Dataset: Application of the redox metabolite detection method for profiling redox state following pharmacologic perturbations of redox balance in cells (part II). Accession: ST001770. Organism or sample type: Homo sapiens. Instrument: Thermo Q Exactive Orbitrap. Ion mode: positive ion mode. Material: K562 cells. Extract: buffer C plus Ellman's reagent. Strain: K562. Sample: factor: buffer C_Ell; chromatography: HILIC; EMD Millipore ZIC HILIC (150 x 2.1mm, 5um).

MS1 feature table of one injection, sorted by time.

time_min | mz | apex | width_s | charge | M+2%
19.74 | 878.567 | 6.1e4 | 15 | - | -
19.74 | 238.875 | 5.8e4 | 15 | - | -
19.74 | 174.896 | 5.8e4 | 26 | - | -
19.74 | 540.742 | 5.7e4 | 13 | - | -
19.74 | 954.475 | 5.6e4 | 22 | - | -
19.74 | 796.587 | 5.6e4 | 15 | - | -
19.74 | 94.926 | 5.4e4 | 17 | - | -
19.74 | 723.235 | 5.3e4 | 20 | - | -
19.74 | 556.651 | 5.2e4 | 13 | - | -
19.74 | 936.503 | 5.0e4 | 13 | - | -
19.74 | 706.623 | 4.9e4 | 11 | - | -
19.78 | 176.867 | 3.2e5 | 15 | - | -
19.78 | 478.741 | 3.1e5 | 17 | - | -
19.78 | 251.054 | 1.5e5 | 37 | - | -
19.78 | 176.865 | 1.5e5 | 20 | - | -
19.78 | 374.749 | 1.2e5 | 17 | - | -
19.78 | 510.663 | 1.1e5 | 17 | - | -
19.78 | 194.877 | 1.0e5 | 52 | - | -
19.78 | 250.843 | 9.6e4 | 26 | - | -
19.78 | 336.810 | 8.6e4 | 35 | - | -
19.78 | 518.697 | 7.8e4 | 17 | - | -
19.78 | 646.654 | 7.1e4 | 22 | - | -
19.78 | 280.827 | 6.7e4 | 17 | - | -
19.78 | 176.936 | 6.4e4 | 13 | - | -
19.78 | 580.696 | 6.2e4 | 22 | - | -
19.78 | 178.866 | 6.0e4 | 11 | - | -
19.78 | 456.695 | 5.7e4 | 20 | - | -
19.78 | 250.807 | 5.7e4 | 39 | - | -
19.78 | 180.877 | 5.3e4 | 17 | - | -
19.78 | 538.162 | 4.7e4 | 72 | - | -
19.82 | 552.655 | 3.3e5 | 22 | - | -
19.82 | 176.884 | 2.7e5 | 15 | - | -
19.82 | 776.610 | 2.0e5 | 22 | 1 | -
19.82 | 252.048 | 1.7e5 | 37 | - | -
19.82 | 754.564 | 1.5e5 | 20 | - | -
19.82 | 716.609 | 1.5e5 | 22 | - | -
19.82 | 538.744 | 1.3e5 | 20 | - | -
19.82 | 852.522 | 1.2e5 | 22 | - | -
19.82 | 179.876 | 1.1e5 | 22 | - | -
19.82 | 615.654 | 9.8e4 | 22 | - | -
19.82 | 254.864 | 9.8e4 | 44 | - | -
19.82 | 914.525 | 9.7e4 | 17 | - | -
19.82 | 140.917 | 8.4e4 | 22 | - | -
19.82 | 876.567 | 8.3e4 | 20 | - | -
19.82 | 690.565 | 7.5e4 | 20 | - | -
19.82 | 480.739 | 7.2e4 | 17 | - | -
19.82 | 790.522 | 7.1e4 | 24 | - | -
19.82 | 692.564 | 6.0e4 | 22 | - | -
19.82 | 746.609 | 5.8e4 | 20 | - | -
19.82 | 176.889 | 5.7e4 | 11 | - | -
19.82 | 603.631 | 5.6e4 | 20 | - | -
19.82 | 784.564 | 5.5e4 | 9 | - | -
19.82 | 618.652 | 5.2e4 | 22 | - | -
19.82 | 588.689 | 4.8e4 | 13 | - | -
19.85 | 232.040 | 1.4e5 | 39 | - | -
19.85 | 792.520 | 7.0e4 | 20 | - | -
19.85 | 288.006 | 6.3e4 | 28 | - | -
19.85 | 677.655 | 6.3e4 | 22 | - | -
19.85 | 533.677 | 5.7e4 | 20 | - | -
19.85 | 765.587 | 5.6e4 | 22 | - | -
19.89 | 172.919 | 8.6e4 | 48 | - | -
19.92 | 198.923 | 1.7e5 | 33 | - | -
19.92 | 222.108 | 5.4e4 | 20 | - | -
19.96 | 534.677 | 7.6e4 | 26 | - | -
19.96 | 696.632 | 5.9e4 | 9 | - | -
20.07 | 526.689 | 5.9e4 | 28 | - | -
20.14 | 382.795 | 1.0e5 | 20 | - | -
20.14 | 476.717 | 6.7e4 | 20 | - | -
20.18 | 338.805 | 2.1e5 | 20 | - | -
20.18 | 420.751 | 1.4e5 | 18 | - | -
20.18 | 340.803 | 6.1e4 | 18 | - | -
20.18 | 482.751 | 5.8e4 | 20 | - | -
20.18 | 520.707 | 5.7e4 | 20 | - | -
20.18 | 542.690 | 5.6e4 | 18 | - | -
20.22 | 460.744 | 6.0e4 | 13 | - | -
20.22 | 366.821 | 4.9e4 | 20 | - | -
20.22 | 544.751 | 4.7e4 | 20 | - | -
20.25 | 282.839 | 4.1e5 | 22 | - | -
20.25 | 322.831 | 1.5e5 | 24 | - | -
20.25 | 404.777 | 1.1e5 | 18 | - | -
20.25 | 284.837 | 9.2e4 | 22 | - | -
20.25 | 146.171 | 5.7e4 | 11 | - | -
20.25 | 320.836 | 5.2e4 | 18 | - | -
20.29 | 316.814 | 6.0e4 | 22 | - | -
20.29 | 234.833 | 5.5e4 | 20 | - | -
20.29 | 710.218 | 5.4e4 | 13 | - | -
20.29 | 212.911 | 4.9e4 | 20 | - | -
20.33 | 266.865 | 2.8e5 | 24 | - | -
20.33 | 200.894 | 2.2e5 | 22 | - | -
20.33 | 234.869 | 9.0e4 | 26 | - | -
20.33 | 196.878 | 7.5e4 | 22 | - | -
20.33 | 238.890 | 7.4e4 | 24 | - | -
20.33 | 388.803 | 6.3e4 | 22 | - | -
20.33 | 356.806 | 5.5e4 | 18 | - | -
20.33 | 146.159 | 5.1e4 | 28 | - | -
20.36 | 218.859 | 6.1e4 | 22 | - | -
20.36 | 258.852 | 5.6e4 | 22 | - | -
20.40 | 300.840 | 6.3e4 | 24 | - | -
20.40 | 340.832 | 4.7e4 | 26 | - | -
20.44 | 306.857 | 1.3e5 | 24 | - | -
20.44 | 146.925 | 7.6e4 | 39 | - | -
20.44 | 372.829 | 5.3e4 | 24 | - | -
20.44 | 222.917 | 4.9e4 | 26 | - | -
20.44 | 202.917 | 4.9e4 | 37 | - | -
20.51 | 710.075 | 5.8e4 | 26 | - | -
20.69 | 128.953 | 7.3e5 | 22 | - | -
20.76 | 146.159 | 4.7e4 | 9 | - | -
20.91 | 119.085 | 1.2e5 | 18 | - | -
